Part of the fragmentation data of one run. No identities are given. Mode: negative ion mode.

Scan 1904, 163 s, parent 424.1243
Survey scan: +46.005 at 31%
Tall [above 20% of base peak]	45.0009; 111.0102; 121.9363; 134.0462; 152.8773; 171.1027; 180.0294; 180.0407; 229.0511; 289.0536

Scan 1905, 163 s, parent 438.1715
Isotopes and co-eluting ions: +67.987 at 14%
Tall [above 20% of base peak]	41.9978; 59.0146; 84.0077; 94.9248; 134.0413; 170.0603; 262.7867; 292.0859; 355.1515; 372.2062

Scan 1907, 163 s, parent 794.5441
Tall [above 20% of base peak]	92.9271; 134.0478; 255.2294; 317.0617; 416.2072; 452.0940; 452.2614; 744.5274; 744.5389; 744.5734

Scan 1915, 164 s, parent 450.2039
Tall [above 20% of base peak]	61.9828; 130.0837; 130.0949; 134.0446; 144.8715; 152.8773; 189.0691; 253.2153; 260.0696; 450.2079

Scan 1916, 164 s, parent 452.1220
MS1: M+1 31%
Tall [above 20% of base peak]	134.0446; 260.0764; 317.0668
Medium [5-20%]	113.0238; 229.0555; 255.2227; 271.0648; 318.0734; 334.1008; 416.2016

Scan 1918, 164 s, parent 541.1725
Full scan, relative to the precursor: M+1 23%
Tall [above 20% of base peak]	134.0462; 271.0602; 406.1185; 541.1735
Short [below 5%]	135.0486

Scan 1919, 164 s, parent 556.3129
Tall [above 20% of base peak]	134.0446; 271.0648; 406.1213; 541.1735
Medium [5-20%]	281.2428; 303.2371; 506.3199; 542.1677

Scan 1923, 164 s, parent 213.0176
Tall [above 20% of base peak]	59.0125; 71.0125; 71.0161; 87.0130; 92.0272; 92.9272; 94.9249; 96.9162; 107.0344; 134.0446

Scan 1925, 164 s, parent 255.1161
Tall [above 20% of base peak]	61.9928; 84.0090; 91.0526; 97.0366; 111.0443; 201.8203; 237.0715

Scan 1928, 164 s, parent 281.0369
Tall [above 20% of base peak]	42.0005; 82.0297; 110.0220; 111.0176; 152.0359; 200.0516
Medium [5-20%]	66.0362; 140.0367; 153.0303; 243.0563

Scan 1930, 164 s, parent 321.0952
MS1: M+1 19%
Tall [above 20% of base peak]	46.9964; 148.0412
Medium [5-20%]	54.0338; 71.0504; 94.9194; 98.0608; 144.8664; 170.0567; 172.0414; 187.0843

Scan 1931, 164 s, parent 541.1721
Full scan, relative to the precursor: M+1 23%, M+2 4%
Tall [above 20% of base peak]	134.0479; 271.0648; 406.1128; 541.1768

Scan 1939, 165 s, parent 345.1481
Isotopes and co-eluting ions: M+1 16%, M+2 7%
Tall [above 20% of base peak]	41.9951; 74.0229; 78.9202; 88.0370; 91.0539; 94.9263; 111.0576; 134.0479; 147.0428; 235.1435

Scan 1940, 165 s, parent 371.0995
Tall [above 20% of base peak]	59.0125; 74.0278; 111.0176; 111.0591; 117.0658; 134.0446; 166.1164; 178.1172; 192.0446; 235.1392

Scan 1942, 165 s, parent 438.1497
Tall [above 20% of base peak]	134.0512; 146.8690; 157.0297; 170.0622; 204.0643; 241.0670; 261.0722; 261.0836; 304.0893; 355.1888

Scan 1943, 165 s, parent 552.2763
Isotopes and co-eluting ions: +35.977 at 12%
Tall [above 20% of base peak]	44.9953; 140.0118; 196.0415; 229.2002; 242.0410; 253.2154; 283.2423; 300.7441; 327.2404; 372.1794

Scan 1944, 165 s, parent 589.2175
Tall [above 20% of base peak]	242.0366; 268.8002; 275.1052; 277.1155; 283.2447; 283.2542; 327.2176; 327.2404; 553.2366

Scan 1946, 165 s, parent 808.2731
Tall [above 20% of base peak]	541.1737
Medium [5-20%]	406.1101; 558.5937; 673.5320; 674.5280; 756.5768
Short [below 5%]	442.6819; 540.1707; 542.1548; 574.5740

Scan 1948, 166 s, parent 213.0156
Tall [above 20% of base peak]	57.0336; 59.0179; 94.9249; 99.0079

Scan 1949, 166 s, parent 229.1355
Tall [above 20% of base peak]	41.9942; 57.9776; 74.0254; 82.0157; 86.0210; 91.0553; 92.9285; 94.9208; 94.9304; 96.9148

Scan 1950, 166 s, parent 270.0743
Tall [above 20% of base peak]	92.9299; 94.9235; 94.9318; 123.0187

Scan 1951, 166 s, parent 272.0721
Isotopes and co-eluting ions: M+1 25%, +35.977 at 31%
Tall [above 20% of base peak]	88.0384; 91.0526; 94.9277; 147.0479; 236.0861
Medium [5-20%]	103.0555

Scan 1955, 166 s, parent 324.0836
Tall [above 20% of base peak]	92.9245; 98.0608; 132.8840; 146.8673

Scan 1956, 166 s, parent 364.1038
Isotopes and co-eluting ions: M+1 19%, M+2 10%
Tall [above 20% of base peak]	134.0446; 157.0297; 229.0577
Medium [5-20%]	71.0113; 165.0316; 180.0766; 199.0453; 228.0550; 274.0597

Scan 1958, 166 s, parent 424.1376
Tall [above 20% of base peak]	134.0479; 229.0491; 289.0466; 289.0705
Medium [5-20%]	97.0338; 157.0244; 171.1046; 180.0352; 199.0394; 261.0722

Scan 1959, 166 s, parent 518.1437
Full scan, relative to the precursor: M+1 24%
Tall [above 20% of base peak]	111.0191; 134.0463; 271.0672; 406.1101; 518.1501
Medium [5-20%]	289.0729; 383.0904

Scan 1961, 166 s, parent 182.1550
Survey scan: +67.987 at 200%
Tall [above 20% of base peak]	59.0158; 81.9470

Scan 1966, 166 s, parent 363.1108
Tall [above 20% of base peak]	134.0496
Short [below 5%]	228.0550

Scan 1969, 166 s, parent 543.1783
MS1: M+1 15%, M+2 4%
Tall [above 20% of base peak]	134.0463; 408.1146; 543.1729
Medium [5-20%]	135.0470; 136.0499; 271.0603; 272.0699; 273.0674; 407.1132

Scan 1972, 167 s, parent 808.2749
Tall [above 20% of base peak]	541.1738; 659.4935
Medium [5-20%]	406.1215; 541.2162; 542.1581; 542.1941; 558.5805; 659.5187

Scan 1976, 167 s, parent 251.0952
Tall [above 20% of base peak]	88.0423; 99.0260; 129.0362; 147.0445; 251.0935
Medium [5-20%]	42.9990; 59.0061; 85.0114; 91.0526; 100.0382

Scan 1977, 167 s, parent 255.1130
Tall [above 20% of base peak]	41.9960; 61.9840; 129.0314; 137.0679; 147.0496; 149.0191; 149.0345; 171.0973; 201.8304; 219.8420

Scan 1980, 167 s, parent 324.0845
Tall [above 20% of base peak]	134.0512
Medium [5-20%]	92.9272
Short [below 5%]	46.9916; 78.9189; 92.9326; 111.0206; 127.0851; 148.8613; 266.0864

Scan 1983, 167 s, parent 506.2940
Tall [above 20% of base peak]	281.2500
Medium [5-20%]	253.2155
Short [below 5%]	44.9991; 134.0447; 140.0101; 242.0367; 317.0620; 452.1153

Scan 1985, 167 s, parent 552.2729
Tall [above 20% of base peak]	44.9981; 140.0118; 242.0388; 281.2406; 283.2424; 327.2075; 327.2329; 509.2807
Medium [5-20%]	92.9258; 94.9208

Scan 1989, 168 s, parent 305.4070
Tall [above 20% of base peak]	61.9883; 134.0462
Medium [5-20%]	135.0502

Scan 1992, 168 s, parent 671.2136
Tall [above 20% of base peak]	134.0478; 261.0789; 671.2180
Medium [5-20%]	92.9271; 135.0453; 157.0261; 157.0402; 396.1365; 536.1349; 536.1577

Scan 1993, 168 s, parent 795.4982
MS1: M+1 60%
Tall [above 20% of base peak]	92.9271; 671.2253; 745.5630
Medium [5-20%]	94.9317; 281.2380; 303.2175; 528.2483; 680.4452; 744.5466; 745.5131

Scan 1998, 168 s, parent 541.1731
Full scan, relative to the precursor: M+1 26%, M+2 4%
Tall [above 20% of base peak]	134.0478; 271.0624; 406.1155; 541.1733

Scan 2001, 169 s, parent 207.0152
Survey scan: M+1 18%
Tall [above 20% of base peak]	42.9999; 59.0136; 116.0434; 116.0555; 120.9762; 128.0468; 129.0361; 130.0613; 142.0609; 158.0561

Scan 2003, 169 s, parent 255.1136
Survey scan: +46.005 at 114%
Tall [above 20% of base peak]	41.9978; 42.9990; 84.0090; 91.0526; 116.0494; 117.0293; 117.0369; 149.0345; 171.0862; 198.9481

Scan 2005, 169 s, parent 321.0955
Tall [above 20% of base peak]	46.9964; 148.0446
Medium [5-20%]	96.0467; 98.0636; 126.0560; 134.0462; 146.8707; 161.0717; 181.0963; 187.0920

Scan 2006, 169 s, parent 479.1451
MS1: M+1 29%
Tall [above 20% of base peak]	344.0909
Medium [5-20%]	254.2226; 283.2612
Short [below 5%]	134.0446; 255.2385; 345.0951

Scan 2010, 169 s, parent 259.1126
Tall [above 20% of base peak]	74.0266; 213.1230
Medium [5-20%]	59.0158; 111.0517; 124.1058; 169.1326; 181.1303; 181.1416

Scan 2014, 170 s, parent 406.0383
Tall [above 20% of base peak]	134.0511; 229.1299; 229.1384; 271.0556; 271.0972
Medium [5-20%]	91.0486; 96.0109; 98.0176; 113.0597; 115.0510

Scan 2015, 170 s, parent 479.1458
Tall [above 20% of base peak]	344.0987; 479.1401
Medium [5-20%]	134.0462; 194.9981; 254.2181; 255.2362; 271.0903; 283.2565; 343.0959; 345.0951

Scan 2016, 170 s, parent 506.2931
Tall [above 20% of base peak]	281.2499
Short [below 5%]	44.9972; 344.0883

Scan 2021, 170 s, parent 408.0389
Tall [above 20% of base peak]	98.0204; 116.9274; 134.0445; 242.0517; 352.0389; 353.0309; 353.0493
Medium [5-20%]	42.9999; 96.9563; 134.0576

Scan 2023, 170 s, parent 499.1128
Tall [above 20% of base peak]	134.0462
Medium [5-20%]	206.0178; 207.0153; 291.0901; 326.0542; 346.0405; 463.0798; 464.0964; 481.1041; 499.1114

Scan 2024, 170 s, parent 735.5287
Tall [above 20% of base peak]	685.5383
Medium [5-20%]	499.2841; 686.5063
Short [below 5%]	685.5825

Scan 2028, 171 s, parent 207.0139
Tall [above 20% of base peak]	42.9980; 59.0103; 101.0059; 116.0478; 128.0547; 130.0628; 136.0530; 142.0592; 146.8604; 158.0613

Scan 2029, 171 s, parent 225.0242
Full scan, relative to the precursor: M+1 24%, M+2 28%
Tall [above 20% of base peak]	43.0008; 94.9823; 120.9762; 163.0033; 207.0133
Medium [5-20%]	76.9725; 92.9271; 129.0408; 144.9949; 160.9842

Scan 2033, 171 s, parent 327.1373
Tall [above 20% of base peak]	92.9271; 134.0494; 135.0518
Medium [5-20%]	41.9996; 59.0136; 74.0229; 94.9303; 111.0531; 123.0575; 191.1129

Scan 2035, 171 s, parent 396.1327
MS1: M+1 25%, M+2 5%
Tall [above 20% of base peak]	134.0478; 261.0788
Medium [5-20%]	157.0331

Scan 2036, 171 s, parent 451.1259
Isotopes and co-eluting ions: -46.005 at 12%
Tall [above 20% of base peak]	134.0478; 261.0743
Medium [5-20%]	75.0078; 157.0313; 316.0666; 317.0767; 334.0955

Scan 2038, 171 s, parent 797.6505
Tall [above 20% of base peak]	92.9312; 94.9235; 555.2673; 797.6429
Medium [5-20%]	281.2426; 283.2303; 313.9792; 327.2249; 327.2402; 506.3102

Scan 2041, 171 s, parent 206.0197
Tall [above 20% of base peak]	41.9969; 42.0014; 58.0290; 72.0082; 91.0512; 103.0540; 130.0644; 130.0853; 147.0427; 150.0551

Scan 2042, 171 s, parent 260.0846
Tall [above 20% of base peak]	41.9987; 68.0147; 74.0229; 96.0191; 97.0296; 124.0149; 126.0275; 128.0388; 138.0269; 163.0052

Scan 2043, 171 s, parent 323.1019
Tall [above 20% of base peak]	59.0157; 127.0850
Medium [5-20%]	41.9978; 100.0353; 111.0191; 117.0323; 118.0377; 123.0077; 133.0281; 148.0428

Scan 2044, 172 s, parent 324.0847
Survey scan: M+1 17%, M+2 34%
Tall [above 20% of base peak]	92.9244; 96.9618; 111.0205; 127.0882; 128.0945; 146.8587

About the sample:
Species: Homo sapiens
Acquired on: ABI Sciex 6600 TripleTOF
Study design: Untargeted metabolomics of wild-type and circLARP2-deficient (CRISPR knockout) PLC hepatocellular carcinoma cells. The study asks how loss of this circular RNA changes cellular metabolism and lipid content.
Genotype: circLARP2 knockout
Material: Cultured cells
Strain: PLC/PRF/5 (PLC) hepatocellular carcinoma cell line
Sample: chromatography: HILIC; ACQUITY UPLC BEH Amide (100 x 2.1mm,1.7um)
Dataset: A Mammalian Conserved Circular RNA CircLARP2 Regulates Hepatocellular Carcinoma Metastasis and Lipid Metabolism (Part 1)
